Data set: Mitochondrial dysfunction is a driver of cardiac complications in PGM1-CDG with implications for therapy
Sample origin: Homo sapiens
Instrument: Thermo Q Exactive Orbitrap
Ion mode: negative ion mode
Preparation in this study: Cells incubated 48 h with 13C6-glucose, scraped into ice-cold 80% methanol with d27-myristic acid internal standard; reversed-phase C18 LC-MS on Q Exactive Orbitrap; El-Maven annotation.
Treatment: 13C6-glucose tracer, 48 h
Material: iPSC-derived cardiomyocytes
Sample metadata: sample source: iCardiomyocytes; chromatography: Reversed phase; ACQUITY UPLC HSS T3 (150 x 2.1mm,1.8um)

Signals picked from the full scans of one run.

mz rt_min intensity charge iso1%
354.191 25.11 2.6e6 1 20
225.150 25.11 1.1e6 - -
574.387 25.11 6.9e5 1 38
407.255 25.12 6.2e5 - -
254.176 25.15 6.3e6 1 15
199.145 25.15 5.2e5 - -
282.199 25.15 5.1e5 - -
367.296 25.16 1.2e6 1 26
255.171 25.16 6.9e5 - -
401.266 25.16 5.1e5 - -
133.924 25.17 6.4e5 - -
304.176 25.17 5.0e5 - -
183.139 25.19 1.3e6 - -
226.151 25.19 5.0e5 - -
187.134 25.21 5.5e5 - -
522.356 25.22 1.8e6 1 33
285.218 25.22 5.5e5 - -
295.202 25.23 1.3e7 1 17
239.177 25.23 1.3e6 1 22
303.229 25.24 2.3e6 1 15
210.145 25.24 5.8e5 - -
214.181 25.25 1.7e6 1 14
252.161 25.25 1.2e6 1 16
159.103 25.27 6.2e6 - -
157.087 25.27 1.6e6 - -
208.101 25.27 8.2e5 - -
201.150 25.27 7.8e5 - -
324.181 25.27 4.8e5 - -
284.150 25.28 1.9e6 1 17
153.092 25.28 1.2e6 - -
239.129 25.28 6.6e5 - -
295.155 25.28 6.3e5 - -
182.119 25.28 5.0e5 - -
284.187 25.29 2.9e6 1 19
209.106 25.29 1.0e6 - -
143.108 25.31 1.2e7 1 9
340.212 25.31 6.2e6 1 20
264.160 25.31 9.8e5 - -
220.134 25.33 4.7e5 - -
243.171 25.36 1.7e6 - -
